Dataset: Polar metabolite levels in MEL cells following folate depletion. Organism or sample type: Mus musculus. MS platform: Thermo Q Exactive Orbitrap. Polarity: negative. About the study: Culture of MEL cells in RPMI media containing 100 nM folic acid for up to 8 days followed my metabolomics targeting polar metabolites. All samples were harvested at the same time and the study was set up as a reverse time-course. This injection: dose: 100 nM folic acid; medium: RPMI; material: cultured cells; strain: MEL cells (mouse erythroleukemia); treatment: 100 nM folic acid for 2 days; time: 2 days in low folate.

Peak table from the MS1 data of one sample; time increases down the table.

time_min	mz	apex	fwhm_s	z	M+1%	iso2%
19.74	658.647	6.7e4	7	-	-	-
19.74	115.004	5.5e4	27	-	-	-
19.74	484.736	5.3e4	12	-	-	-
19.77	458.758	6.0e5	23	-	-	-
19.77	422.799	2.4e5	23	-	-	-
19.77	116.955	2.3e5	22	-	-	-
19.77	520.757	1.9e5	16	-	-	-
19.77	98.949	1.6e5	9	-	-	-
19.77	382.845	1.4e5	17	-	-	-
19.77	116.954	1.3e5	14	-	-	-
19.77	97.984	1.2e5	36	-	-	-
19.77	680.655	9.9e4	14	-	-	-
19.77	538.704	9.6e4	14	-	-	-
19.77	224.884	9.1e4	23	-	-	-
19.77	818.568	8.8e4	7	-	-	-
19.77	374.832	8.6e4	17	-	-	-
19.77	600.667	8.6e4	22	-	-	-
19.77	878.506	8.5e4	10	-	-	-
19.77	858.525	7.5e4	11	-	-	-
19.77	418.822	6.0e4	11	-	-	-
19.77	842.550	5.0e4	7	-	-	-
19.77	182.965	4.6e4	20	-	-	-
19.77	676.619	4.4e4	10	-	-	-
19.79	552.679	3.1e5	22	-	-	-
19.79	99.009	1.8e5	109	-	-	-
19.79	554.679	1.6e5	17	-	-	-
19.79	756.569	1.4e5	14	-	-	-
19.79	758.568	1.0e5	10	-	-	-
19.79	116.919	9.1e4	13	-	-	-
19.79	856.525	8.0e4	11	-	-	-
19.79	638.624	7.7e4	22	-	-	-
19.79	499.714	7.1e4	11	-	-	-
19.79	738.584	5.5e4	9	-	-	-
19.79	154.980	4.4e4	29	-	-	-
19.79	145.015	4.3e4	7	-	-	-
19.79	512.745	4.3e4	9	-	-	-
19.79	705.615	4.1e4	11	-	-	-
19.79	116.950	4.0e4	12	-	-	-
19.82	117.963	5.4e5	35	-	-	-
19.82	696.629	1.8e5	19	1	33	80
